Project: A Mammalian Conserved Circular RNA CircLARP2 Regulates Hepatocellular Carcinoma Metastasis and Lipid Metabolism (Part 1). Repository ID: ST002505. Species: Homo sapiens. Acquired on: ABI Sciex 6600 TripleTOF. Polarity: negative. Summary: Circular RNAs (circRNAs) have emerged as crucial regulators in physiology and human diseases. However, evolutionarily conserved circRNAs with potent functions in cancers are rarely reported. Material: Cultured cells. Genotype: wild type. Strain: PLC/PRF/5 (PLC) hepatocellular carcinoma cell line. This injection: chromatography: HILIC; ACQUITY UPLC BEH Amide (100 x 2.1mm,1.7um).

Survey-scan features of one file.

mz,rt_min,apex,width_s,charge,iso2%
1096.869,16.61,1.0e5,4,1,-
1461.982,16.63,1.3e6,7,1,49
248.961,16.63,5.5e5,10,1,-
316.949,16.63,3.7e5,9,-,-
1529.967,16.63,3.2e5,7,1,-
310.932,16.63,3.2e5,10,-,-
820.743,16.63,2.8e5,5,1,-
378.920,16.63,2.1e5,7,-,-
384.937,16.63,1.5e5,9,-,-
238.932,16.63,1.0e5,6,-,-
846.759,16.64,3.0e5,7,1,-
822.757,16.64,2.5e5,7,1,-
1504.033,16.64,1.4e5,12,1,41
299.920,16.64,1.0e5,12,-,-
1466.022,16.66,6.7e5,7,1,45
848.774,16.66,5.5e5,6,1,17
1559.943,16.66,1.7e5,8,1,-
1508.941,16.66,1.4e5,17,-,-
1488.000,16.66,1.1e5,4,1,-
1491.952,16.68,3.8e5,14,1,40
1485.940,16.68,1.8e5,13,1,-
1398.956,16.70,6.8e5,11,-,-
1093.893,16.70,5.6e5,11,1,35
1518.973,16.70,5.6e5,15,-,-
1349.954,16.70,5.3e5,9,1,27
1135.864,16.70,1.2e5,11,1,-
1067.877,16.72,8.6e5,9,1,26
1041.861,16.72,3.9e5,8,1,22
1119.910,16.72,2.0e5,16,1,-
1511.952,16.75,2.9e5,14,1,52
1527.920,16.75,1.1e5,12,-,-
1465.940,16.77,1.3e5,6,-,-
390.871,16.79,1.2e5,69,1,-
1517.969,16.80,6.3e5,15,-,-
1553.931,16.80,1.2e5,14,1,-
1579.940,16.80,1.1e5,15,-,-
1546.994,16.80,1.1e5,8,-,-
1543.986,16.82,4.5e5,9,1,-
1537.967,16.82,1.8e5,10,1,91
1585.957,16.82,1.5e5,18,1,-
1611.974,16.82,1.5e5,6,1,-
1533.945,16.82,1.4e5,24,1,-
848.774,16.84,3.0e5,6,1,-
1480.031,16.86,1.2e6,11,1,-
1502.016,16.86,2.4e5,10,1,-
822.759,16.86,2.3e5,4,1,-
1363.969,16.86,1.1e5,9,1,-
1389.984,16.88,1.3e6,9,1,42
1437.982,16.88,7.3e5,9,1,-
1411.967,16.88,2.8e5,10,1,-
779.680,16.88,1.0e5,5,1,-
1463.998,16.89,9.9e5,9,1,51
1107.909,16.89,3.2e5,10,1,33
1505.960,16.89,1.6e5,8,1,-
1081.893,16.91,4.8e5,9,1,29
1531.983,16.91,2.1e5,10,1,-
1055.877,16.91,2.0e5,7,1,31
847.707,16.91,1.2e5,5,1,-
1468.033,16.93,7.6e5,9,1,45
1490.023,16.93,1.5e5,5,1,-
873.722,16.93,1.4e5,5,1,-
306.920,16.93,1.1e5,12,-,-
378.920,16.95,2.4e5,11,-,-
384.937,16.95,1.8e5,10,-,-
238.932,16.95,1.5e5,11,-,-
226.967,16.95,1.4e5,10,-,-
1389.005,16.98,1.1e5,6,-,-
1493.969,17.00,5.4e5,10,1,39
1519.984,17.00,4.8e5,10,1,40
1546.002,17.00,3.4e5,13,1,40
1561.960,17.00,2.0e5,6,1,46
1513.966,17.00,1.5e5,9,1,-
1487.951,17.00,1.5e5,9,1,-
1587.973,17.00,1.4e5,6,1,41
1509.950,17.00,1.3e5,9,1,-
1555.944,17.00,1.2e5,12,1,43
1536.971,17.00,1.1e5,13,-,-
1377.983,17.02,7.2e5,10,1,37
1540.993,17.02,1.1e5,12,-,-
848.774,17.04,5.8e5,5,1,29
1482.044,17.06,5.5e5,11,1,-
714.505,17.06,4.3e5,5,2,-
727.513,17.06,3.8e5,5,2,-
701.497,17.06,2.8e5,5,2,-
232.932,17.06,2.3e5,83,-,-
1189.912,17.06,2.2e5,11,1,31
874.790,17.06,2.1e5,5,1,-
949.754,17.06,1.9e5,4,1,-
975.770,17.06,1.5e5,6,1,-
1231.884,17.07,1.4e5,9,1,35
1035.888,17.07,1.3e5,9,1,-
229.938,17.07,1.3e5,78,-,-
1539.982,17.07,1.2e5,13,-,-
1163.897,17.09,4.8e5,10,1,33
1137.880,17.09,2.1e5,9,1,27
1085.879,17.09,1.3e5,9,1,63
1418.016,17.15,1.2e6,10,1,39
299.920,17.15,1.5e5,44,-,-
1445.036,17.16,8.4e5,10,1,15
1470.049,17.16,4.0e5,8,1,49
